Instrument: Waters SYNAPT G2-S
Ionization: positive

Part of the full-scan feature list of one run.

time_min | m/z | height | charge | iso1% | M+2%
2.02 | 387.104 | 6.9e2 | - | - | -
2.02 | 244.155 | 6.7e2 | - | - | -
2.02 | 183.102 | 6.3e2 | - | - | -
2.02 | 261.150 | 6.3e2 | - | - | -
2.02 | 247.134 | 5.1e2 | - | - | -
2.04 | 195.113 | 4.2e3 | - | - | -
2.04 | 237.123 | 4.1e3 | - | - | -
2.04 | 192.102 | 3.4e3 | - | - | -
2.04 | 653.135 | 3.2e3 | - | - | -
2.04 | 196.097 | 2.6e3 | - | - | -
2.04 | 223.144 | 2.3e3 | - | - | -
2.04 | 206.081 | 2.2e3 | - | - | -
2.04 | 235.170 | 2.1e3 | - | - | -
2.04 | 283.113 | 1.3e3 | - | - | -
2.04 | 360.192 | 9.0e2 | - | - | -
2.04 | 217.123 | 7.3e2 | - | - | -
2.04 | 152.107 | 5.8e2 | - | - | -
2.04 | 144.102 | 5.4e2 | - | - | -
2.04 | 197.080 | 4.1e2 | - | - | -
2.05 | 118.066 | 5.0e3 | - | - | -
2.05 | 144.045 | 4.0e3 | - | - | -
2.05 | 251.088 | 3.7e3 | - | - | -
2.05 | 189.102 | 2.4e3 | - | - | -
2.05 | 137.096 | 2.3e3 | - | - | -
2.05 | 264.121 | 1.9e3 | - | - | -
2.05 | 316.125 | 1.5e3 | - | - | -
2.05 | 276.134 | 1.4e3 | - | - | -
2.05 | 196.134 | 1.0e3 | - | - | -
2.05 | 233.118 | 9.7e2 | - | - | -
2.05 | 139.112 | 7.8e2 | - | - | -
2.05 | 269.136 | 5.8e2 | - | - | -
2.07 | 242.139 | 4.5e3 | - | - | -
2.07 | 270.079 | 3.2e3 | - | - | -
2.07 | 236.092 | 2.4e3 | - | - | -
2.07 | 224.129 | 1.9e3 | - | - | -
2.07 | 311.160 | 1.2e3 | - | - | -
2.07 | 260.094 | 1.1e3 | - | - | -
2.07 | 410.105 | 1.0e3 | - | - | -
2.07 | 241.105 | 8.9e2 | - | - | -
2.07 | 246.113 | 7.8e2 | - | - | -
2.07 | 319.131 | 6.3e2 | - | - | -
2.07 | 205.086 | 6.1e2 | - | - | -
2.09 | 455.095 | 7.7e3 | - | - | -
2.09 | 194.081 | 6.3e3 | - | - | -
2.09 | 163.039 | 5.1e3 | - | - | -
2.09 | 123.044 | 4.3e3 | - | - | -
2.09 | 471.068 | 3.9e3 | - | - | -
2.09 | 280.165 | 3.6e3 | - | - | -
2.09 | 329.153 | 2.8e3 | - | - | -
2.09 | 107.049 | 1.6e3 | - | - | -
2.09 | 177.091 | 1.6e3 | - | - | -
2.09 | 244.117 | 1.3e3 | - | - | -
2.09 | 266.102 | 8.7e2 | - | - | -
2.09 | 221.117 | 6.5e2 | - | - | -
2.11 | 209.117 | 8.8e3 | - | - | -
2.11 | 253.154 | 8.8e3 | - | - | -
2.11 | 149.096 | 7.0e3 | - | - | -
2.11 | 274.107 | 6.9e3 | - | - | -
2.11 | 154.123 | 6.6e3 | - | - | -
2.11 | 191.107 | 6.4e3 | - | - | -
2.11 | 150.092 | 5.2e3 | - | - | -
2.11 | 265.155 | 4.5e3 | - | - | -
2.11 | 353.083 | 4.4e3 | - | - | -
2.11 | 227.128 | 3.8e3 | - | - | -
2.11 | 249.110 | 3.3e3 | - | - | -
2.11 | 120.081 | 3.3e3 | - | - | -
2.11 | 135.044 | 2.9e3 | - | - | -
2.11 | 167.107 | 2.7e3 | - | - | -
2.11 | 131.086 | 2.5e3 | - | - | -
2.11 | 107.086 | 2.0e3 | - | - | -
2.11 | 288.126 | 2.0e3 | - | - | -
2.11 | 261.124 | 6.4e2 | - | - | -
2.11 | 175.076 | 6.3e2 | - | - | -
2.11 | 235.096 | 6.1e2 | - | - | -
2.11 | 195.065 | 5.6e2 | - | - | -
2.11 | 121.029 | 5.0e2 | - | - | -
2.12 | 331.136 | 7.2e3 | - | - | -
2.12 | 163.112 | 4.5e3 | - | - | -
2.12 | 197.118 | 4.5e3 | - | - | -
2.12 | 248.090 | 4.4e3 | - | - | -
2.12 | 219.101 | 4.3e3 | - | - | -
2.12 | 223.144 | 3.9e3 | - | - | -
2.12 | 440.188 | 3.8e3 | - | - | -
2.12 | 238.144 | 3.4e3 | - | - | -
2.12 | 156.066 | 3.3e3 | - | - | -
2.12 | 162.091 | 3.0e3 | - | - | -
2.12 | 343.137 | 2.7e3 | - | - | -
2.12 | 209.154 | 2.7e3 | - | - | -
2.12 | 289.070 | 2.6e3 | - | - | -
2.12 | 121.102 | 2.4e3 | - | - | -
2.12 | 145.101 | 2.1e3 | - | - | -
2.12 | 189.091 | 1.6e3 | - | - | -
2.12 | 122.060 | 1.6e3 | - | - | -
2.12 | 267.121 | 1.5e3 | - | - | -
2.12 | 135.117 | 1.4e3 | - | - | -
2.12 | 145.049 | 1.1e3 | - | - | -
2.12 | 237.113 | 8.8e2 | - | - | -
2.12 | 411.176 | 8.5e2 | - | - | -
2.12 | 245.116 | 7.1e2 | - | - | -
2.12 | 178.123 | 3.8e2 | - | - | -
